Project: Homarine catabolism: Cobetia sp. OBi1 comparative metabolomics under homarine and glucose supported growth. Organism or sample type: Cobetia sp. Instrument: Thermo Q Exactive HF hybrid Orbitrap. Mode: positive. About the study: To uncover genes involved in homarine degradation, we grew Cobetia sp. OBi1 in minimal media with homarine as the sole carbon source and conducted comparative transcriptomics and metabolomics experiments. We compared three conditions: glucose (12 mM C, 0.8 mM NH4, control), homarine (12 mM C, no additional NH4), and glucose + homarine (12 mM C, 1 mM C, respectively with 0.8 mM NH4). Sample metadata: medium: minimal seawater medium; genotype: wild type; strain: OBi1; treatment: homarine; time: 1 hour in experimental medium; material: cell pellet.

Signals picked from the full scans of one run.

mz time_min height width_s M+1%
555.056 9.70 5.2e5 28 -
336.053 9.70 4.8e5 25 -
342.045 9.70 3.4e5 29 -
181.038 9.70 2.6e5 25 -
285.047 9.70 2.5e5 45 -
607.060 9.70 2.3e5 18 54
605.063 9.70 2.1e5 24 -
339.049 9.70 1.6e5 15 -
287.044 9.70 1.5e5 47 -
419.552 9.70 1.4e5 12 -
604.065 9.70 1.1e5 14 -
552.559 9.70 9.8e4 18 -
311.549 9.70 9.5e4 11 -
341.045 9.70 9.0e4 10 -
365.550 9.70 8.3e4 15 -
344.042 9.70 8.0e4 24 -
417.555 9.72 1.1e5 18 -
420.551 9.72 1.0e5 14 -
442.060 9.72 9.5e4 29 44
337.051 9.72 9.0e4 24 -
203.103 9.78 3.2e5 20 -
160.133 9.78 1.8e5 15 -
146.118 9.83 1.4e5 14 -
247.058 9.86 5.3e5 12 -
98.985 9.86 9.9e4 11 -
60.058 9.88 1.2e5 15 -
61.040 9.89 1.4e5 26 -
185.092 9.91 3.6e5 12 13
173.092 9.91 1.9e5 19 -
269.040 9.91 1.7e5 8 -
373.164 9.91 1.6e5 8 -
166.047 9.91 1.1e5 11 -
345.127 9.91 1.1e5 10 -
338.342 9.91 9.2e4 74 -
162.076 9.92 1.6e8 11 7
98.060 9.92 1.8e7 12 5
144.066 9.92 1.2e7 12 7
116.071 9.92 5.7e6 12 5
184.058 9.92 7.4e5 12 9
163.074 9.92 5.7e5 11 -
323.145 9.92 3.4e5 7 16
367.109 9.92 2.1e5 12 18
344.091 9.92 1.8e5 10 10
161.541 9.92 1.4e5 11 -
162.614 9.92 1.2e5 11 -
412.057 9.92 1.2e5 7 -
389.091 9.92 1.1e5 12 -
470.110 9.92 9.1e4 5 -
131.034 9.92 8.9e4 11 -
528.179 9.92 8.6e4 9 -
220.129 9.94 4.9e5 9 9
457.115 9.94 1.1e5 7 -
85.029 9.94 8.8e4 10 -
60.064 9.95 4.1e5 58 -
240.053 9.97 3.9e5 11 -
138.055 10.00 1.2e6 4 -
276.196 10.00 1.3e5 135 -
112.062 10.02 1.4e5 13 -
72.081 10.03 2.9e5 116 5
206.040 10.03 2.5e5 14 -
74.061 10.05 1.4e5 10 -
367.094 10.06 4.4e5 47 7
120.066 10.08 8.7e5 13 5
234.077 10.08 2.6e5 43 -
353.936 10.08 1.4e5 101 -
102.055 10.11 1.1e5 14 -
130.047 10.18 7.7e5 15 2
152.029 10.18 1.4e5 16 -
174.011 10.18 1.3e5 15 -
812.140 10.29 1.4e5 21 26
146.081 10.31 5.2e5 13 7
132.102 10.40 2.1e5 15 7
102.128 10.40 1.0e5 76 -
261.108 10.47 2.0e5 11 13
283.090 10.47 8.5e4 11 10
128.954 10.48 1.1e5 21 -
346.197 10.50 3.2e6 12 16
105.043 10.50 1.3e5 21 -
313.051 10.57 1.8e5 5 11
111.069 10.59 4.8e5 14 -
296.046 10.61 3.2e5 50 4
581.131 10.61 1.3e5 6 20
502.157 10.61 1.1e5 7 17
307.043 10.64 7.6e5 23 11
560.152 10.64 2.4e5 21 -
261.144 10.64 8.7e4 11 -
190.107 10.69 1.6e5 25 9
60.058 10.71 9.1e4 10 -
131.082 10.72 3.3e6 12 5
90.055 10.72 2.6e6 13 3
88.040 10.72 2.2e5 11 -
315.148 10.72 1.8e5 17 22
93.074 10.74 5.2e6 13 3
361.153 10.74 1.4e6 12 14
88.076 10.74 1.1e6 233 -
85.029 10.74 1.0e6 12 5
97.029 10.74 8.6e5 12 5
358.134 10.74 7.3e5 12 13
269.087 10.74 5.5e5 12 10
145.049 10.74 5.3e5 12 6
127.039 10.74 4.1e5 12 8
111.069 10.74 3.3e5 6 -
109.029 10.74 2.7e5 11 -
180.087 10.74 1.9e5 11 -
163.060 10.74 1.8e5 11 -
194.085 10.74 1.6e5 16 -
134.081 10.74 1.3e5 13 -
399.161 10.74 9.9e4 12 17
107.034 10.75 8.0e4 12 -
286.113 10.77 3.0e7 12 10
364.090 10.77 2.0e5 17 -
204.087 10.77 1.7e5 13 10
106.087 10.77 1.6e5 134 -
372.150 10.77 1.5e5 17 18
330.139 10.77 1.5e5 16 17
99.044 10.77 1.0e5 12 -
290.135 10.79 2.3e6 11 12
314.144 10.79 1.6e6 16 -
554.193 10.79 2.5e5 12 24
102.055 10.79 1.0e5 16 -
147.076 10.82 6.1e6 11 5
171.076 10.82 3.6e5 11 9
239.139 10.82 8.9e4 74 -
130.050 10.83 3.7e6 11 6
120.066 10.83 1.1e6 10 4
84.045 10.83 7.7e5 13 6
74.061 10.83 1.8e5 40 -
309.041 10.86 1.7e5 68 -
369.046 10.86 1.4e5 22 -
291.068 10.88 7.8e6 23 10
559.149 10.88 1.2e6 21 -
114.055 10.88 1.5e5 9 -
60.058 10.88 1.0e5 9 -
173.092 10.89 1.3e6 9 7
157.074 10.92 1.8e6 68 -
111.069 10.92 4.9e5 9 -
156.077 10.92 2.9e5 64 -
581.131 10.92 1.0e5 8 20
138.055 10.96 9.4e7 3 7
143.081 10.96 4.4e6 3 -
161.092 10.96 2.2e6 4 -
94.066 10.96 2.1e6 4 6
162.076 10.96 2.0e6 4 -
144.065 10.96 6.4e5 4 -
60.064 10.96 4.6e5 35 -
98.072 10.96 4.1e5 4 -
101.071 10.96 3.8e5 4 -
96.045 10.96 3.6e5 5 -
73.077 10.96 2.9e5 4 -
112.087 10.96 2.6e5 4 -
98.060 10.96 2.0e5 4 -
313.050 10.96 1.9e5 8 -
110.072 10.96 1.8e5 10 -
60.058 10.96 1.3e5 6 -
61.040 10.96 1.2e5 76 -
102.067 10.96 1.2e5 5 -
124.087 10.96 1.1e5 5 -
115.087 10.96 1.1e5 7 -
140.082 10.96 9.9e4 6 -
117.066 10.96 8.5e4 14 -
136.062 10.96 8.4e4 5 -
60.045 10.97 4.6e5 37 -
141.066 10.99 8.3e4 14 -
84.064 11.00 3.5e5 128 -
159.076 11.03 1.5e8 14 7
113.071 11.03 1.7e6 15 5
160.074 11.03 1.1e6 15 -
181.058 11.03 5.9e5 10 -
95.061 11.03 3.8e5 21 -
348.070 11.03 3.2e5 17 12
237.054 11.03 1.3e5 14 -
84.058 11.03 1.0e5 51 -
139.018 11.03 9.7e4 22 -
217.130 11.05 3.8e5 15 12
75.100 11.05 1.2e5 500 -
62.061 11.06 7.1e5 76 -
158.556 11.08 1.4e5 12 -
159.599 11.08 1.3e5 5 -
89.108 11.08 1.2e5 125 -
110.072 11.08 9.4e4 41 -
129.066 11.10 1.0e6 14 -
64.016 11.10 6.0e5 24 -
353.055 11.10 2.5e5 18 13
233.915 11.11 1.2e5 99 -
355.074 11.13 4.2e5 18 13
158.077 11.13 1.2e5 63 -
60.058 11.13 9.9e4 9 -
664.117 11.14 9.4e5 12 25
377.056 11.14 1.4e5 20 19
234.077 11.14 1.1e5 36 -
111.069 11.16 4.4e5 31 -
686.099 11.16 1.1e5 12 32
105.043 11.17 2.5e5 26 -
106.050 11.21 3.1e5 12 3
146.092 11.33 1.1e5 16 -
260.027 11.33 9.1e4 12 -
216.063 11.35 2.0e6 12 6
238.045 11.35 6.1e5 13 5
308.091 11.35 5.6e5 14 11
330.073 11.35 1.6e5 14 13
294.040 11.35 9.6e4 13 -
90.055 11.41 9.5e5 12 3
170.042 11.41 1.4e5 13 -
150.065 11.43 2.9e5 13 -
84.045 11.45 4.8e6 13 5
102.055 11.45 1.7e6 13 5
295.114 11.45 1.7e5 9 17
130.050 11.46 7.7e6 13 5
158.081 11.46 1.8e5 12 -
149.058 11.46 1.4e5 13 -
76.040 11.46 1.2e5 16 -
85.029 11.46 8.4e4 13 -
148.060 11.48 3.7e7 13 6
171.076 11.48 6.6e5 13 7
175.108 11.48 5.8e5 13 7
219.098 11.48 5.0e5 22 -
226.038 11.48 2.6e5 17 -
60.058 11.48 9.7e4 20 -
317.083 11.48 8.7e4 15 -
298.053 11.49 8.3e4 18 16
104.071 11.51 3.2e6 16 4
502.217 11.51 3.3e5 11 7
111.069 11.51 2.7e5 26 -
80.050 11.52 9.4e4 41 -
86.061 11.54 4.6e5 13 5
87.045 11.54 3.4e5 13 -
138.055 11.56 7.4e6 4 7
159.076 11.56 1.6e6 4 -
143.081 11.56 2.6e5 4 -
393.120 11.56 2.1e5 13 -
196.108 11.56 1.8e5 4 -
377.146 11.57 2.4e6 13 1
376.142 11.57 3.2e5 13 -
192.024 11.57 2.1e5 22 -
164.126 11.57 1.4e5 44 -
371.187 11.57 9.0e4 13 -
546.181 11.57 8.2e4 10 -
165.132 11.59 1.8e6 48 9
372.190 11.59 7.1e5 13 -
147.100 11.59 5.1e5 46 -
241.079 11.59 1.1e5 22 -
245.113 11.60 9.4e4 14 14
130.159 11.67 1.2e5 210 10
162.076 11.69 2.0e5 11 6
149.109 11.70 6.7e5 48 -
134.045 11.77 7.2e5 12 5
176.103 11.77 2.3e5 12 7
178.009 11.77 1.3e5 12 -
148.106 11.79 6.2e6 48 -
210.037 11.82 3.7e5 10 7
160.060 11.82 8.5e4 11 -
188.055 11.84 1.5e5 10 11
335.064 11.87 1.4e5 15 12
270.101 11.89 8.4e5 12 9
292.083 11.89 2.7e5 12 10
128.954 11.96 1.5e5 21 -
399.145 12.10 1.8e5 22 19
167.023 12.10 1.6e5 10 -
247.129 12.10 1.6e5 10 12
340.042 12.12 8.4e4 14 -
138.055 12.15 5.3e6 4 7
159.077 12.15 3.1e5 4 -
143.082 12.15 2.5e5 4 -
161.092 12.15 1.7e5 4 -
196.108 12.15 1.3e5 4 -
162.076 12.15 1.1e5 4 -
173.031 12.18 3.6e5 12 3
318.060 12.18 1.9e5 14 11
127.025 12.18 8.7e4 12 -
325.043 12.20 2.3e5 14 9
216.995 12.20 9.1e4 11 -
347.025 12.20 8.5e4 14 13
608.089 12.24 9.4e4 12 23
376.142 12.36 9.1e4 14 -
377.146 12.38 7.2e5 14 -
372.190 12.38 1.8e5 13 -
428.037 12.52 9.4e4 18 14
138.055 12.72 1.8e6 4 7
143.082 12.72 9.5e4 4 -
159.076 12.72 8.4e4 4 -
283.019 12.75 1.2e5 16 6
484.117 12.88 4.9e5 16 17
506.100 12.88 1.6e5 16 18
248.124 12.97 1.4e5 12 10
246.181 13.15 3.4e5 25 12
584.089 13.15 2.1e5 11 18
164.067 13.26 4.5e5 179 -
128.954 13.26 3.0e5 79 -
62.982 13.28 9.6e4 93 -
369.051 13.35 8.5e4 16 12
123.041 13.38 3.3e5 136 -
139.018 13.40 1.4e5 139 -
283.019 13.45 8.6e4 15 -
277.103 13.47 6.3e5 11 11
299.085 13.49 1.5e5 12 12
119.082 13.58 8.2e4 24 -
112.062 13.71 9.6e4 17 -
164.921 13.72 1.1e5 8 -
367.094 13.74 6.0e5 180 6
142.939 13.76 2.0e5 8 -
60.058 13.86 1.0e5 4 -
249.020 13.89 1.5e5 14 -
133.028 13.91 1.0e7 13 0
248.022 13.91 8.0e6 13 0
363.016 13.91 2.8e6 12 -
593.003 13.91 2.5e6 11 7
478.010 13.91 2.0e6 11 6
707.997 13.91 1.6e6 11 9
230.995 13.91 1.1e6 12 -
822.991 13.91 4.8e5 11 20
60.045 13.91 4.7e5 19 -
60.064 13.91 4.0e5 17 3
365.011 13.91 3.6e5 12 -
252.977 13.91 1.9e5 18 -
575.977 13.91 1.7e5 11 -
460.983 13.91 1.3e5 11 -
232.991 13.91 1.1e5 12 -
345.989 13.91 8.9e4 12 -
465.926 13.91 8.0e4 13 -
244.024 13.99 1.2e5 25 -
138.055 14.00 4.1e6 4 7
143.082 14.00 1.9e5 4 -
196.108 14.00 1.5e5 5 -
292.014 14.02 8.5e4 52 -
142.939 14.41 2.0e5 31 -
138.055 14.52 1.7e6 4 7
112.062 14.52 9.5e4 16 -
143.082 14.52 9.0e4 4 -
104.071 14.81 4.3e5 465 -
138.055 15.04 9.1e5 4 7
138.055 15.12 4.1e6 4 7
143.082 15.12 1.9e5 4 -
159.076 15.12 1.6e5 5 -
196.108 15.12 1.2e5 6 -
367.094 15.13 7.2e5 167 6
164.921 15.15 1.0e5 61 -
196.108 15.24 8.1e4 5 -
254.148 15.42 8.1e4 21 15
232.166 15.47 5.4e5 22 -
598.068 15.47 1.0e5 12 20
226.116 15.69 2.2e5 22 8
186.124 15.69 8.2e4 21 -
204.134 15.72 9.1e5 23 9
269.125 15.85 1.1e5 76 -
138.055 16.10 4.0e5 14 7
112.062 16.10 1.2e5 18 -
115.123 16.71 9.0e4 47 -
138.055 16.81 3.8e5 4 7
246.181 16.86 4.0e6 26 11
268.163 16.86 1.0e5 22 11
229.155 16.88 1.4e5 24 13
130.050 16.93 9.0e4 9 -
138.055 17.44 1.5e6 4 6
142.939 17.44 1.1e5 22 -
196.108 17.44 8.9e4 6 -
257.933 17.61 1.5e5 13 -
138.055 17.97 5.6e5 5 -
147.113 18.09 3.5e5 27 -
130.086 18.09 1.5e5 31 -
178.986 18.27 9.1e4 223 -
138.055 18.62 3.8e5 11 7
175.119 18.93 7.2e5 29 7
207.109 19.02 1.4e5 29 -
185.127 19.04 5.0e6 29 0
184.124 19.04 2.0e5 29 -
138.055 19.47 3.2e5 6 9
75.100 19.49 9.2e4 75 -
255.098 19.98 1.6e5 38 12
112.062 19.98 1.3e5 20 -
123.055 20.00 1.4e5 44 8
123.041 20.66 6.0e5 448 -
138.055 20.76 2.4e5 4 7
139.018 20.92 2.5e5 448 -
138.055 21.58 1.5e5 9 6
164.067 21.79 7.4e5 448 -
143.040 21.79 9.2e4 143 -
75.100 21.84 1.1e5 147 -
228.196 21.91 8.8e4 733 -
149.023 21.93 1.4e5 484 -
